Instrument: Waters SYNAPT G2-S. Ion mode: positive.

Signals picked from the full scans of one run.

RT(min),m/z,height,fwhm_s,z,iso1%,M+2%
8.32,522.355,3.0e4,5,1,27,4
8.37,326.378,3.2e4,5,1,21,-
8.37,482.360,1.4e4,7,-,-,-
8.47,360.362,2.3e4,4,1,27,5
8.59,360.363,9.2e4,5,1,24,3
8.63,430.389,1.8e4,5,1,27,-
8.70,312.362,8.3e3,4,1,21,-
8.74,600.468,7.5e3,3,1,35,-
8.75,556.441,1.2e4,4,1,30,-
8.77,512.415,1.5e4,3,1,29,-
8.77,468.389,1.4e4,3,1,29,-
8.79,363.310,1.8e4,6,1,19,-
8.79,407.337,1.2e4,5,1,25,-
8.86,269.100,1.5e4,5,1,16,-
8.94,388.393,1.1e4,5,1,28,-
9.04,526.430,9.7e3,4,1,26,-
9.06,377.326,9.8e3,3,1,21,-
9.06,421.352,8.7e3,4,1,23,-
9.06,482.404,7.7e3,4,1,27,-
9.13,792.590,9.1e3,7,1,45,13
9.22,522.596,9.1e3,11,1,45,7
9.27,628.498,7.9e3,4,1,31,-
9.29,584.473,8.3e3,5,1,31,-
9.29,770.562,8.2e3,7,1,44,14
9.31,726.535,9.8e3,7,1,43,14
9.33,391.342,1.1e4,4,-,-,-
9.33,682.509,1.0e4,8,1,39,13
9.33,638.483,8.4e3,8,1,39,9
9.63,645.464,8.8e3,3,1,29,-
9.65,623.451,1.1e4,3,2,65,-
9.66,601.438,1.3e4,5,2,55,-
9.68,579.425,1.3e4,5,-,-,-
9.71,535.399,9.8e3,4,-,-,-
9.71,557.411,7.6e3,4,-,-,-
9.73,513.386,7.8e3,5,-,-,-
9.98,429.240,3.9e4,5,1,24,-
9.98,413.266,3.6e4,5,1,21,5
9.98,393.297,1.7e4,4,-,-,-
9.98,409.271,9.4e3,4,-,-,-
10.31,681.493,7.7e3,4,2,66,-
10.33,659.481,8.8e3,4,2,84,-
10.37,637.467,9.9e3,4,2,67,-
10.38,615.454,1.1e4,4,2,76,-
10.40,593.441,1.1e4,4,2,77,-
10.42,571.428,1.2e4,4,2,60,-
10.45,549.414,9.3e3,5,2,55,-
10.49,457.271,1.3e4,16,1,25,6
10.51,441.297,1.3e4,16,1,23,4
10.65,870.652,8.3e3,10,1,50,15
10.69,826.625,1.2e4,9,1,48,13
10.72,509.324,5.3e4,4,1,26,9
10.72,493.350,2.6e4,4,1,27,6
10.72,327.253,1.4e4,4,1,19,-
10.72,488.394,1.1e4,4,1,23,-
10.75,782.598,1.2e4,10,1,45,13
10.82,738.572,1.1e4,10,1,43,12
11.39,593.417,7.9e3,7,1,39,18
11.47,663.453,1.7e4,7,1,45,11
11.49,685.434,1.3e4,7,1,41,10
11.49,701.409,1.2e4,8,1,44,21
11.66,537.354,1.1e5,5,1,27,10
11.66,521.380,4.4e4,5,1,29,5
11.66,516.425,2.7e4,4,1,32,6
11.66,355.284,1.7e4,5,1,24,-
11.66,327.253,8.2e3,4,1,20,-
11.66,1019.775,8.1e3,4,1,68,-
11.87,550.628,6.5e4,13,1,40,7
12.95,818.605,9.7e3,11,1,51,16
13.02,792.589,4.3e4,10,1,49,12
13.02,549.412,1.2e4,5,1,32,-
13.03,565.385,2.1e4,4,1,33,10
13.03,544.456,7.8e3,5,1,31,-
13.10,214.917,3.3e4,3,-,-,-
13.10,230.890,2.4e4,3,-,-,-
13.10,232.890,1.1e4,3,-,-,-
13.10,139.988,7.7e3,3,-,-,-
13.20,1036.684,7.4e4,5,-,-,-
13.20,1101.779,4.2e4,7,-,-,-
13.20,1101.724,4.2e4,6,-,-,-
13.20,1039.619,3.2e4,6,1,25,-
13.20,1039.451,3.1e4,6,-,-,-
13.20,1040.512,2.9e4,5,-,-,-
13.20,1036.962,2.9e4,6,-,-,-
13.20,1097.548,2.7e4,7,-,-,-
13.20,985.655,2.7e4,5,-,-,-
13.20,1100.431,2.6e4,5,-,-,-
13.20,1097.785,2.5e4,6,-,-,-
13.20,1097.614,2.5e4,6,3,111,-
13.20,1100.801,2.3e4,6,-,-,-
13.20,1039.237,2.2e4,6,-,-,-
13.20,1040.400,2.1e4,6,-,-,-
13.20,1100.364,1.7e4,6,1,42,-
13.20,1097.486,1.2e4,6,3,200,-
13.20,1097.890,1.1e4,7,-,-,-
13.20,1040.133,1.1e4,6,2,73,-
13.20,1170.265,9.4e3,5,-,-,-
13.20,1036.910,8.8e3,6,-,-,-
13.20,1101.137,8.7e3,6,-,-,-
13.20,982.429,8.1e3,8,-,-,-
13.20,1170.140,8.1e3,5,2,80,-
13.20,1170.328,7.8e3,6,-,-,-
13.20,1166.267,7.6e3,5,-,-,-
13.20,1170.206,7.5e3,5,-,-,-
13.22,1039.799,3.7e4,6,-,-,-
13.22,1101.829,3.2e4,6,-,-,-
13.22,1040.573,3.2e4,6,-,-,-
13.22,1100.484,2.6e4,5,1,58,-
13.22,1036.849,2.4e4,5,-,-,-
13.22,985.803,2.3e4,8,-,-,-
13.22,1100.658,1.8e4,6,1,102,-
13.22,982.498,1.7e4,8,-,-,-
13.22,1101.548,1.5e4,6,-,-,-
13.22,1036.789,1.1e4,6,-,-,-
13.22,1097.719,1.0e4,6,-,-,-
13.23,1100.606,3.3e4,5,1,43,-
13.23,1101.892,1.5e4,8,-,-,-
13.23,1181.773,1.3e4,3,-,-,-
13.23,1039.574,1.0e4,6,-,-,-
13.30,1166.448,7.8e3,6,-,-,-
